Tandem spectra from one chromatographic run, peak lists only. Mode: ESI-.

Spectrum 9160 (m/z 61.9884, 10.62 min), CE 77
m/z (Th)	Height
45.9935	67
61.9885	999

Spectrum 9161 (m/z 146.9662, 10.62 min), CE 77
m/z (Th)	Height
45.9935	43
61.9885	999

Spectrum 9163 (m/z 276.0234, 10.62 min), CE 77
m/z (Th)	Height
168.9936	999
171.0095	724
185.0255	473
197.0002	479
229.0144	704

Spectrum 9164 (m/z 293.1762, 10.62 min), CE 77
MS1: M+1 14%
m/z (Th)	Height
70.0343	121
220.1476	477
221.1550	999
236.1042	653
274.8811	196

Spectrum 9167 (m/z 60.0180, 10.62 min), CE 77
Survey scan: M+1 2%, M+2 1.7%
m/z (Th)	Height
60.0173	999

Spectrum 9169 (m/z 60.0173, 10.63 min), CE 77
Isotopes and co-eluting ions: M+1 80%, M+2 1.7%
m/z (Th)	Height
60.0173	999

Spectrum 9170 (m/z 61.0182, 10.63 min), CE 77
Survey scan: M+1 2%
m/z (Th)	Height
61.0182	999

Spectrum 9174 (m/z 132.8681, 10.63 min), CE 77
m/z (Th)	Height
41.3403	42
46.7431	42
49.4426	45
60.2138	47
121.9015	46
132.8680	999

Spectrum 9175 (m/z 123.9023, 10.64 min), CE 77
m/z (Th)	Height
40.3519	77
40.3583	89
43.7597	77
54.8570	80
62.5303	79
73.7816	87
86.6011	87
86.8729	88
88.9899	81
106.7427	94
123.9023	999

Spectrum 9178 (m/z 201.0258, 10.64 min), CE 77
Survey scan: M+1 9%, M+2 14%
m/z (Th)	Height
59.0140	999
157.0363	54
201.0256	50

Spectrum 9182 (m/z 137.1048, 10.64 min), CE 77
m/z (Th)	Height
76.9704	126
137.1045	999

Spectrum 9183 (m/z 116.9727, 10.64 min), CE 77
m/z (Th)	Height
73.0299	106
79.9773	78
99.9260	999

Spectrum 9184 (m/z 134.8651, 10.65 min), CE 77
m/z (Th)	Height
45.7655	36
46.5946	38
72.2331	46
99.9262	68
134.8657	999

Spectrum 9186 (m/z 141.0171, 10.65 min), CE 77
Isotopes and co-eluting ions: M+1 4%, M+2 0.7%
m/z (Th)	Height
59.0140	999

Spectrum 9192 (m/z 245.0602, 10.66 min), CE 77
m/z (Th)	Height
61.9886	664
82.8721	214
129.1038	436
160.0824	999
201.1246	311

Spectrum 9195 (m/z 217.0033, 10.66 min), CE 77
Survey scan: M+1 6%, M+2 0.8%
m/z (Th)	Height
59.0140	999
174.9928	241
217.0037	116

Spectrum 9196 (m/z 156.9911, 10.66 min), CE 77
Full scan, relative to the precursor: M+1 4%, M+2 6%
m/z (Th)	Height
41.9532	64
44.4281	56
52.7010	59
57.7968	54
59.0139	999
69.4668	50
70.7077	58
103.1912	59
129.8390	61
142.5785	61
154.5331	59

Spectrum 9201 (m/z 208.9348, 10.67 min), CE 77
m/z (Th)	Height
73.9333	878
111.8535	999
133.2906	936

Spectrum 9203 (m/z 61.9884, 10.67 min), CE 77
m/z (Th)	Height
45.9936	68
61.9885	999

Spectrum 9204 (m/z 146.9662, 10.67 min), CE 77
m/z (Th)	Height
45.9935	43
61.9885	999

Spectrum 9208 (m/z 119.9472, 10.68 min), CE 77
m/z (Th)	Height
52.5007	79
61.7781	81
61.9885	999

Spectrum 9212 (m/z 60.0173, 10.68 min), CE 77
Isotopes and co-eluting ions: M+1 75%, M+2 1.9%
m/z (Th)	Height
60.0173	999

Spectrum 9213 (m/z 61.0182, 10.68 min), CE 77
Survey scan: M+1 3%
m/z (Th)	Height
42.9243	5
61.0182	999

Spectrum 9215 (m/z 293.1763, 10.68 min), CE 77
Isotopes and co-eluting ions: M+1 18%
m/z (Th)	Height
220.1467	517
221.1547	999
236.1059	539
274.8821	255

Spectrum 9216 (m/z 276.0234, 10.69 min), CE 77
m/z (Th)	Height
111.9493	323
161.0541	240
168.9938	877
171.0098	999
180.9957	238
197.0004	345
229.0157	654
231.0305	288

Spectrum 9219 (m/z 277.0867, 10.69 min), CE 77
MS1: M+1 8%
m/z (Th)	Height
59.0707	890
59.0955	801
70.7829	932
77.2161	814
89.1605	832
92.3406	940
99.2961	865
148.0443	999
148.4987	873
149.7519	777
154.1355	893
172.3412	800

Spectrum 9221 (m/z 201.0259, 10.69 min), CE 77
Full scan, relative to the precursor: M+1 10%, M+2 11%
m/z (Th)	Height
59.0140	999
157.0367	60
201.0256	80

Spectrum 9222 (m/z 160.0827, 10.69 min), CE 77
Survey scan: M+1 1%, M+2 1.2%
m/z (Th)	Height
70.0401	80
74.0161	115
84.0516	75
98.0627	699
113.0738	123
115.0896	141
117.9283	75
143.0563	414
160.0824	999

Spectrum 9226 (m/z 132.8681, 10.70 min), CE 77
m/z (Th)	Height
52.2202	38
69.5125	44
78.2758	42
112.6538	39
132.8681	999

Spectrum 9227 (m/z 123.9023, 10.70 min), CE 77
m/z (Th)	Height
46.0460	77
68.1042	96
123.9024	999

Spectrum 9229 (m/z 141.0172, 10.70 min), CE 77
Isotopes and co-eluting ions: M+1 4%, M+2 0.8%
m/z (Th)	Height
59.0140	999

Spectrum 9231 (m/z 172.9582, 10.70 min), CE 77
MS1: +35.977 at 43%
m/z (Th)	Height
76.9702	241
111.0819	101
136.9377	55
154.9475	999

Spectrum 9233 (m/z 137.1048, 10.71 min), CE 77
m/z (Th)	Height
46.0125	101
59.9048	106
76.9702	154
137.1047	999

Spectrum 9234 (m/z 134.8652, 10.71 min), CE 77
m/z (Th)	Height
73.0972	45
99.9258	94
123.9467	48
134.8657	999

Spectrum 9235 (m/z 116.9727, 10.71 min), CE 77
m/z (Th)	Height
58.0785	88
59.0139	116
73.0296	155
99.9259	999

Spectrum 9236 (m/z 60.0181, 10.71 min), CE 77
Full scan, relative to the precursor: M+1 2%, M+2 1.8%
m/z (Th)	Height
60.0173	999

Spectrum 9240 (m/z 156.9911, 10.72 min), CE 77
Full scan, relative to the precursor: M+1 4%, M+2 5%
m/z (Th)	Height
44.8675	46
54.2055	51
58.3438	51
59.0140	999
78.3362	51
114.2168	54
138.5590	55

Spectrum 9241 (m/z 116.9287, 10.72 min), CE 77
m/z (Th)	Height
48.2974	30
52.8858	33
53.1533	28
70.6932	33
73.0290	32
73.3605	27
99.9259	338
116.9288	999

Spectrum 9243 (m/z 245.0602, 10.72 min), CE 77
m/z (Th)	Height
51.9557	231
52.0553	227
61.9884	440
102.0248	227
116.0721	386
146.9690	243
160.0827	999
219.8964	279
222.1817	293

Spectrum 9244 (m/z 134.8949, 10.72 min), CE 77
m/z (Th)	Height
87.0465	89
99.9259	156
134.8945	999

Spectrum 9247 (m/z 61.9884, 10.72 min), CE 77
m/z (Th)	Height
45.9936	71
61.9885	999

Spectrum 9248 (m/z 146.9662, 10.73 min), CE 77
m/z (Th)	Height
45.9935	47
61.9885	999

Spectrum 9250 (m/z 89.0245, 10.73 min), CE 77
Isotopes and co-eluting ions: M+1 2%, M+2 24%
m/z (Th)	Height
43.0191	357
89.0246	999

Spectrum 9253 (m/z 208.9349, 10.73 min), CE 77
m/z (Th)	Height
70.4153	991
156.7545	956
193.1967	999

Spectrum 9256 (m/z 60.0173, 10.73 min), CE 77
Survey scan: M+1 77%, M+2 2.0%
m/z (Th)	Height
60.0173	999

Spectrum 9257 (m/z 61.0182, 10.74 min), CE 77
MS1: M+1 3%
m/z (Th)	Height
61.0182	999

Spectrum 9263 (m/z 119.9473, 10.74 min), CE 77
m/z (Th)	Height
61.9885	999
74.3363	87
77.9701	113

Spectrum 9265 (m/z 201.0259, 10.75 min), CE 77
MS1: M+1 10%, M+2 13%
m/z (Th)	Height
59.0139	999
157.0366	65
201.0263	76

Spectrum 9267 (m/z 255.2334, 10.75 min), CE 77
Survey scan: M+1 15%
m/z (Th)	Height
77.1966	66
255.2332	999

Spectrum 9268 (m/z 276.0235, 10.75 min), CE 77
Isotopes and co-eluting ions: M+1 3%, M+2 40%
m/z (Th)	Height
50.0210	227
168.9939	999
171.0092	663
185.0257	324
197.0006	306
226.9996	343
229.0140	516

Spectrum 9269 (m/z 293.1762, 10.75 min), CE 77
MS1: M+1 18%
m/z (Th)	Height
71.0142	181
86.1200	92
109.0376	94
117.8791	90
192.1170	101
220.1477	597
221.1558	999
236.1064	465
274.8813	126

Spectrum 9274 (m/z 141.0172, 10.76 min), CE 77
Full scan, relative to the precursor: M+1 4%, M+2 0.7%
m/z (Th)	Height
59.0140	999

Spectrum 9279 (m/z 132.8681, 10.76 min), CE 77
m/z (Th)	Height
40.9319	42
94.1999	48
94.3306	46
132.8681	999

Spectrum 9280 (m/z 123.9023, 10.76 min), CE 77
m/z (Th)	Height
41.4364	72
42.7141	81
65.1230	76
110.1251	80
123.9023	999

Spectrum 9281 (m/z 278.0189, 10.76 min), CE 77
m/z (Th)	Height
55.9715	552
57.0344	553
112.9946	645
170.9899	847
173.0049	999

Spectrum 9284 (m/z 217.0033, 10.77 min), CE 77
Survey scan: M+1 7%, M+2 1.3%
m/z (Th)	Height
59.0140	999
174.9930	310
217.0038	89

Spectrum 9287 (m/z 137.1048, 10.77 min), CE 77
m/z (Th)	Height
48.0470	136
78.0486	121
94.9808	180
137.1046	999

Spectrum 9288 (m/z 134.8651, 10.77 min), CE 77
m/z (Th)	Height
45.0785	43
51.6264	41
86.7917	42
99.9264	61
130.6152	40
132.3023	43
134.8657	999

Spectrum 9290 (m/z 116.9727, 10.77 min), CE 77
m/z (Th)	Height
46.6323	71
57.0473	76
69.1666	76
99.9260	999

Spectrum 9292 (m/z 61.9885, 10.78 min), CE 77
m/z (Th)	Height
45.9935	70
61.9885	999

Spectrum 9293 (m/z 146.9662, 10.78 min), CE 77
m/z (Th)	Height
45.9935	43
61.9885	999

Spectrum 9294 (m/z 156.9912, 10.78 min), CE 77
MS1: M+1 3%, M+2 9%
m/z (Th)	Height
49.2965	49
51.7210	46
59.0140	999
61.2937	51
72.3991	57
72.4907	47
72.6610	44

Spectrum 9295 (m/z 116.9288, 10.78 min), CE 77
m/z (Th)	Height
67.4976	31
73.0298	30
80.8442	25
99.9261	309
116.9287	999

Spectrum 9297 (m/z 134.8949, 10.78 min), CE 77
m/z (Th)	Height
42.0488	68
56.9872	77
99.9256	157
134.8949	999

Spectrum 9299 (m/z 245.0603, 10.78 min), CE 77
m/z (Th)	Height
61.9886	641
160.0830	999
217.8855	241

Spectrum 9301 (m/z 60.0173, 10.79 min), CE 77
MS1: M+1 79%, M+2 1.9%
m/z (Th)	Height
59.0140	5
60.0173	999

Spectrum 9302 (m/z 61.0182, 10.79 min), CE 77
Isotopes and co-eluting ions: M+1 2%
m/z (Th)	Height
56.9224	5
61.0182	999

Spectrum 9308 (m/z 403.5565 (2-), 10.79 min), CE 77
m/z (Th)	Height
84.4974	880
85.8722	862
103.7117	891
113.9947	894
118.0020	986
155.7530	900
180.2735	868
466.4782	826
599.7439	999

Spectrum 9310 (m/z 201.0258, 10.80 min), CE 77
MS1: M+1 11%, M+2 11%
m/z (Th)	Height
59.0140	999
157.0368	48
201.0256	86

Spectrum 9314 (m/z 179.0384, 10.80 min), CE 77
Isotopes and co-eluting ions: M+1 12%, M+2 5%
m/z (Th)	Height
63.4664	999
73.4842	865
177.2446	719

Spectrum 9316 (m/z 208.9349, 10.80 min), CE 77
m/z (Th)	Height
52.0448	856
56.3774	944
111.0391	999

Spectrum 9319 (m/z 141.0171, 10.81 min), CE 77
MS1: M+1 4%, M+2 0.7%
m/z (Th)	Height
59.0140	999

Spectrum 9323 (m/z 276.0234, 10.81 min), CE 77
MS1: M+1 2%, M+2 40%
m/z (Th)	Height
98.0632	272
112.9572	340
168.9939	999
171.0096	990
196.9984	290
229.0158	534

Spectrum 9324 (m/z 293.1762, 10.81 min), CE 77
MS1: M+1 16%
m/z (Th)	Height
63.0413	104
71.0139	114
158.9630	90
179.0535	103
220.1465	531
221.1550	999
236.1056	590

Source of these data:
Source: Escherichia coli
Instrument: Thermo Orbitrap Exploris 240
This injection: strain: clinical isolate; dose: 4x MIC; material: bacterial cell pellet; time: 4 h
Project: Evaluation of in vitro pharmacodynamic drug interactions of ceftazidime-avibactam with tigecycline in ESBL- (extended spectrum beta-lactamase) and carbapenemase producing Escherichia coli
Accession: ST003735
